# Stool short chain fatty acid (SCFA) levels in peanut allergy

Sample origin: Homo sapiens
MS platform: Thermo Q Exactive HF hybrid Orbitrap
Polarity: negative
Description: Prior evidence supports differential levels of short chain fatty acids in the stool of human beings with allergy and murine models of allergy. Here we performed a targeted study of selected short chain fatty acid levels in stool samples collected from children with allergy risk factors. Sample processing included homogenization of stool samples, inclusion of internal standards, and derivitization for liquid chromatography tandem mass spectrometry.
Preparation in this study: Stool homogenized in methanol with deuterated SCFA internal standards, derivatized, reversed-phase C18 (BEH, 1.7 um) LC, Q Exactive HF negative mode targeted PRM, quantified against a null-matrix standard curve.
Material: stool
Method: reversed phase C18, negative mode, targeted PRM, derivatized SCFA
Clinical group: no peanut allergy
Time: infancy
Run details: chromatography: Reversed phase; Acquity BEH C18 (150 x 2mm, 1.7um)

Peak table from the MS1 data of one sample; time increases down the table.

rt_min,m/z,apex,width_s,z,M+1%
5.31,177.9518,6.9e3,6,-,-
5.31,303.9505,6.5e3,15,-,-
5.31,332.9328,5.9e3,11,-,-
5.31,232.9870,5.6e3,3,-,-
5.31,181.0159,1.2e4,4,-,-
5.31,168.9055,1.1e4,5,-,-
5.31,164.8355,7.2e3,5,-,-
5.31,225.0620,5.8e3,10,-,-
5.31,301.8785,5.6e3,5,-,-
5.32,166.9073,2.5e4,16,-,-
5.32,230.7665,7.8e3,9,-,-
5.32,384.8631,7.6e3,15,-,-
5.32,289.8907,6.1e3,2,-,-
5.32,256.9374,5.7e3,8,-,-
5.32,174.9967,2.5e4,5,-,-
5.32,226.9276,1.2e4,21,-,-
5.32,365.8899,9.1e3,2,-,-
5.32,152.9247,8.5e3,30,-,-
5.32,207.9843,7.8e3,5,-,-
5.32,344.9797,7.3e3,25,-,-
5.32,192.8902,5.3e3,2,-,-
5.33,235.9906,1.8e4,5,-,-
5.33,482.8127,6.8e3,17,-,-
5.33,193.9319,6.3e3,8,-,-
5.33,249.0303,5.3e3,1,-,-
5.33,316.8969,7.3e3,6,-,-
5.33,385.9398,6.9e3,6,-,-
5.33,158.8924,6.2e3,3,-,-
5.33,171.9405,6.1e3,2,-,-
5.34,411.8944,1.5e4,34,-,-
5.34,172.8675,1.3e4,12,-,-
5.34,166.9262,3.4e4,24,-,-
5.34,199.8993,1.6e4,8,-,-
5.34,417.9259,9.2e3,16,-,-
5.34,207.9759,7.5e3,37,-,-
5.34,155.0707,7.2e3,15,-,-
5.34,179.9807,6.5e3,5,-,-
5.34,423.8439,6.1e3,6,-,-
5.35,362.1671,1.2e4,3,-,-
5.35,489.8305,8.7e3,20,-,-
5.35,227.9669,7.2e3,5,-,-
5.35,198.9224,6.9e3,9,-,-
5.35,288.9151,6.6e3,5,-,-
5.35,294.9154,5.9e3,5,-,-
5.35,346.1163,1.4e4,3,-,-
5.35,354.8970,9.4e3,11,-,-
5.35,316.9067,9.2e3,30,-,-
5.35,189.0166,6.0e3,4,-,-
5.35,438.8748,5.7e3,6,-,-
5.35,290.9717,5.4e3,6,-,-
5.35,166.0125,5.4e3,5,-,-
5.35,277.9370,5.3e3,8,-,-
5.35,268.0945,1.1e4,3,-,-
5.35,342.9482,1.1e4,21,-,-
5.35,400.9102,6.8e3,3,-,-
5.35,226.8995,6.6e3,2,-,-
5.36,174.9142,2.3e4,4,-,-
5.36,331.1094,1.6e4,4,-,-
5.36,416.8476,9.8e3,30,-,-
5.36,158.0145,6.7e3,8,-,-
5.36,242.8763,6.7e3,21,-,-
5.36,305.8612,6.1e3,10,-,-
5.36,481.8775,5.8e3,2,-,-
5.36,284.9548,5.8e3,6,-,-
5.36,222.9062,5.7e3,5,-,-
5.36,360.9750,5.5e3,5,-,-
5.36,304.0903,7.8e3,3,-,-
5.36,163.0395,6.9e3,10,-,-
5.36,184.8893,5.9e3,4,-,-
5.36,240.9249,5.6e3,4,-,-
5.37,359.1482,2.0e4,3,-,-
5.37,170.8704,1.5e4,14,-,-
5.37,199.8990,1.3e4,1,-,-
5.37,333.8955,8.0e3,15,-,-
5.37,301.0715,7.2e3,3,-,-
5.37,325.9070,6.7e3,7,-,-
5.37,301.0796,6.0e3,2,-,-
5.37,328.0906,1.8e4,3,-,-
5.37,295.8822,8.0e3,15,-,-
5.37,161.8934,6.2e3,4,-,-
5.38,365.8899,1.0e4,1,-,-
5.38,193.9264,6.9e3,10,-,-
5.38,295.9059,6.3e3,19,-,-
5.39,320.8648,7.8e3,19,-,-
5.39,174.9966,2.4e4,7,-,-
5.39,244.9399,7.6e3,15,-,-
5.39,345.8649,7.0e3,16,-,-
5.39,423.8438,6.6e3,5,-,-
5.39,166.0138,5.4e3,4,-,-
5.39,385.9398,5.3e3,2,-,-
5.39,235.9905,1.7e4,11,-,-
5.39,209.8337,1.2e4,18,-,-
5.39,181.0158,1.1e4,7,-,-
5.39,168.9049,8.6e3,2,-,-
5.39,207.9843,7.9e3,12,-,-
5.39,218.9634,7.8e3,29,-,-
5.39,363.8893,7.3e3,17,-,-
5.40,160.8414,1.6e4,14,-,-
5.40,377.8582,8.9e3,16,-,-
5.40,257.8195,7.2e3,5,-,-
5.40,162.8384,1.4e4,14,-,-
5.41,199.8993,1.5e4,3,-,-
5.41,274.9608,7.3e3,4,-,-
5.41,334.8812,6.9e3,14,-,-
5.41,207.0120,6.8e3,4,-,-
5.41,227.9668,6.6e3,5,-,-
5.41,282.0736,6.2e3,3,-,-
5.41,337.8947,5.7e3,3,-,-
5.41,359.8532,5.6e3,6,-,-
5.41,271.9024,6.2e3,9,-,-
5.43,235.8634,1.3e4,1,-,-
5.43,180.9305,7.9e3,3,-,-
5.43,267.8873,7.2e3,30,-,-
5.43,276.9226,6.6e3,7,-,-
5.44,173.9257,5.8e3,9,-,-
5.44,458.8627,5.3e3,2,-,-
5.44,174.9139,2.3e4,4,-,-
5.44,310.8582,6.8e3,3,-,-
5.44,325.9069,6.0e3,7,-,-
5.44,168.9197,5.7e3,16,-,-
5.44,194.9664,5.6e3,4,-,-
5.44,230.7664,5.6e3,3,-,-
5.44,166.0135,5.4e3,1,-,-
5.45,462.8796,1.3e4,17,-,-
5.45,199.8990,1.2e4,2,-,-
5.45,400.9100,7.1e3,5,-,-
5.45,343.8942,9.0e3,16,-,-
5.45,209.9189,7.9e3,13,-,-
5.45,172.9575,5.8e3,2,-,-
5.45,289.8906,5.3e3,5,-,-
5.46,394.9388,1.5e4,4,-,-
5.46,366.9955,1.1e4,3,-,-
5.46,348.9334,8.8e3,4,-,-
5.46,430.8625,8.2e3,28,-,-
5.46,187.9342,7.3e3,21,-,-
5.46,255.9222,7.0e3,18,-,-
5.46,294.0850,6.9e3,3,-,-
5.46,305.9924,1.6e4,3,-,-
5.46,364.9964,1.2e4,4,-,-
5.46,318.9528,9.1e3,3,-,-
5.46,437.9813,8.8e3,3,-,-
5.46,171.9405,5.9e3,8,-,-
5.46,298.8749,5.3e3,3,-,-
5.47,323.9931,2.8e4,4,-,-
5.47,215.0098,2.5e4,2,-,-
5.47,422.0141,1.7e4,3,-,-
5.47,355.0297,1.3e4,3,-,-
5.47,194.9884,1.2e4,15,-,-
5.47,365.8899,1.1e4,4,-,-
5.47,350.0145,1.0e4,3,-,-
5.47,498.9494,8.9e3,3,-,-
5.47,222.9065,7.5e3,2,-,-
5.47,166.0137,7.1e3,6,-,-
5.47,158.0145,6.7e3,10,-,-
5.47,325.9621,6.5e3,2,-,-
5.48,282.0268,3.2e4,4,-,-
5.48,322.0357,3.0e4,3,-,-
5.48,414.9966,3.0e4,3,-,-
5.48,485.1204,2.3e4,3,-,-
5.48,174.9150,2.1e4,2,-,-
5.48,325.9935,1.6e4,3,-,-
5.48,404.9677,1.3e4,4,-,-
5.48,396.9358,1.2e4,3,-,-
5.48,418.9736,9.4e3,4,-,-
5.48,180.8124,9.2e3,16,-,-
5.48,332.0011,9.0e3,3,-,-
5.48,228.9942,8.3e3,18,-,-
5.48,461.0207,6.7e3,2,-,-
5.48,328.0324,6.3e3,3,-,-
5.48,288.0608,6.1e3,3,-,-
5.48,314.0381,5.9e3,2,-,-
5.48,293.0528,5.7e3,2,-,-
5.48,358.9622,1.8e4,4,-,-
5.48,464.9789,1.2e4,4,-,-
5.48,270.0709,1.1e4,2,-,-
5.48,312.9359,1.1e4,28,-,-
5.48,426.9495,8.6e3,4,-,-
5.48,360.9593,7.9e3,3,-,-
5.48,386.0431,7.6e3,3,-,-
5.48,324.9431,6.5e3,16,-,-
5.48,456.8798,6.0e3,3,-,-
5.49,323.9646,2.8e4,4,-,-
5.49,152.0458,2.4e4,4,-,-
5.49,369.9994,1.7e4,3,-,-
5.49,218.9704,1.2e4,6,-,-
5.49,322.0451,1.2e4,3,-,-
5.49,309.0459,9.7e3,4,-,-
5.49,284.0239,8.9e3,3,-,-
5.49,487.1176,8.4e3,3,-,-
5.49,391.9810,6.6e3,2,-,-
5.49,174.9334,5.3e3,3,-,-
5.49,322.9567,2.5e4,5,-,-
5.49,303.9945,1.4e4,4,-,-
5.49,324.9541,8.1e3,3,-,-
5.49,309.1039,8.1e3,2,-,-
5.49,382.0258,6.5e3,2,-,-
5.49,290.9716,6.1e3,6,-,-
5.49,324.9086,1.1e4,4,-,-
5.49,406.0488,8.2e3,3,-,-
5.49,334.8812,6.7e3,7,-,-
